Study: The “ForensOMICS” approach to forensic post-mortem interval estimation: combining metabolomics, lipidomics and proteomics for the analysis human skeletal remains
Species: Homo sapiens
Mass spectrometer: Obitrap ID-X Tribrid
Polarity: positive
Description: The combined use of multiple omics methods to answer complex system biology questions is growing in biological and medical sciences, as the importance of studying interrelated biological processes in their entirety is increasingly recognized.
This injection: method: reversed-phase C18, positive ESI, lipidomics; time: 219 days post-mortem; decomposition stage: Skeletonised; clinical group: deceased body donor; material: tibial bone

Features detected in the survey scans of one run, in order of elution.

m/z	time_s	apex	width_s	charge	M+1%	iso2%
529.4167	153	1.9e5	9	-	-	-
504.3702	155	8.3e5	8	1	26	-
359.3436	155	8.1e5	6	1	22	-
668.9856	155	7.2e5	5	-	-	-
680.4759	155	7.0e5	5	-	-	-
536.3728	155	4.7e5	9	1	40	-
448.3652	155	4.1e5	4	-	-	-
457.3809	155	3.6e5	5	-	-	-
506.3852	155	3.2e5	5	-	-	-
420.3338	155	3.0e5	6	-	-	-
695.1495	155	2.8e5	7	-	-	-
669.4876	155	2.8e5	3	-	-	-
1012.1954	155	2.7e5	5	-	-	-
409.3594	155	2.7e5	3	-	-	-
356.3175	155	2.7e5	5	-	-	-
461.3280	155	2.5e5	7	-	-	-
710.4968	155	2.4e5	10	-	-	-
469.4167	155	2.3e5	6	-	-	-
459.3122	155	2.1e5	6	-	-	-
788.5385	155	2.1e5	7	2	80	-
481.2945	155	1.9e5	6	-	-	-
577.4485	155	1.9e5	9	-	-	-
761.5836	155	1.9e5	3	-	-	-
435.3964	155	1.8e5	6	-	-	-
767.0272	156	2.4e5	5	-	-	-
606.4707	156	1.9e5	6	-	-	-
522.4172	156	1.9e5	5	-	-	-
1018.5884	157	3.2e5	6	2	96	-
605.4254	157	2.0e5	9	-	-	-
948.7218	157	5.8e5	5	1	71	-
967.6671	157	5.3e5	5	2	102	-
665.7989	157	5.3e5	6	3	140	-
680.8082	157	4.4e5	9	3	76	-
1010.0760	157	4.0e5	9	2	134	-
791.5954	157	3.5e5	7	-	-	-
535.4848	157	2.8e5	7	-	-	-
495.4331	157	2.6e5	5	-	-	-
459.3488	157	2.6e5	5	-	-	-
537.1511	157	2.4e5	5	-	-	-
1011.6928	157	2.3e5	5	-	-	-
695.8181	157	2.3e5	4	-	-	-
577.4956	157	2.2e5	13	-	-	-
686.5066	157	2.1e5	6	-	-	-
859.1059	157	1.9e5	7	-	-	-
466.4120	158	9.8e5	6	-	-	-
857.6009	158	8.8e5	5	-	-	-
510.4385	158	8.4e5	3	1	39	-
672.5275	158	8.0e5	6	-	-	-
945.6544	158	7.3e5	3	-	-	-
628.5010	158	6.9e5	10	-	-	-
555.1780	158	6.7e5	4	1	52	27
385.3599	158	5.9e5	4	-	-	-
364.3436	158	5.8e5	10	-	-	-
453.4223	158	5.8e5	4	1	38	-
716.5540	158	5.5e5	7	1	52	-
1168.8522	158	5.4e5	9	1	63	-
672.4914	158	5.3e5	9	-	-	-
673.4970	158	5.1e5	5	1	33	-
920.6898	158	4.6e5	5	1	35	-
989.6804	158	4.5e5	4	2	102	-
425.3545	158	4.4e5	7	1	38	44
585.4428	158	4.3e5	3	-	-	-
554.0608	158	4.3e5	4	-	-	-
514.4250	158	4.0e5	7	-	-	-
547.4850	158	4.0e5	10	-	-	-
593.2775	158	3.9e5	4	-	-	-
760.5800	158	3.7e5	6	-	-	-
1037.7772	158	3.6e5	9	-	-	-
717.5228	158	3.5e5	6	1	43	-
497.4264	158	3.5e5	7	-	-	-
492.4067	158	3.4e5	6	-	-	-
621.4198	158	3.4e5	5	-	-	-
1125.8305	158	3.3e5	6	-	-	-
485.3608	158	3.0e5	9	-	-	-
598.4906	158	3.0e5	13	-	-	-
427.3222	158	3.0e5	9	-	-	-
861.6721	158	2.9e5	7	-	-	-
700.5588	158	2.9e5	7	-	-	-
598.4541	158	2.8e5	7	-	-	-
766.5262	158	2.5e5	5	-	-	-
965.7204	158	2.4e5	6	-	-	-
524.4540	158	2.4e5	4	-	-	-
640.5375	158	2.4e5	10	-	-	-
487.3627	158	2.4e5	7	-	-	-
491.4592	158	2.4e5	10	-	-	-
864.6273	158	2.4e5	8	-	-	-
773.6198	158	2.4e5	4	-	-	-
443.3389	158	2.3e5	9	-	-	-
642.5161	158	2.3e5	7	-	-	-
453.4007	158	2.3e5	9	-	-	-
488.3608	158	2.2e5	10	-	-	-
619.4402	158	2.2e5	11	-	-	-
431.4380	158	2.1e5	3	-	-	-
410.3644	158	2.0e5	7	-	-	-
598.4204	158	2.0e5	7	-	-	-
663.4613	158	2.0e5	6	-	-	-
612.5059	158	1.9e5	8	-	-	-
748.5718	158	1.9e5	6	-	-	-
966.6975	158	1.9e5	5	-	-	-
497.3905	158	1.9e5	13	-	-	-
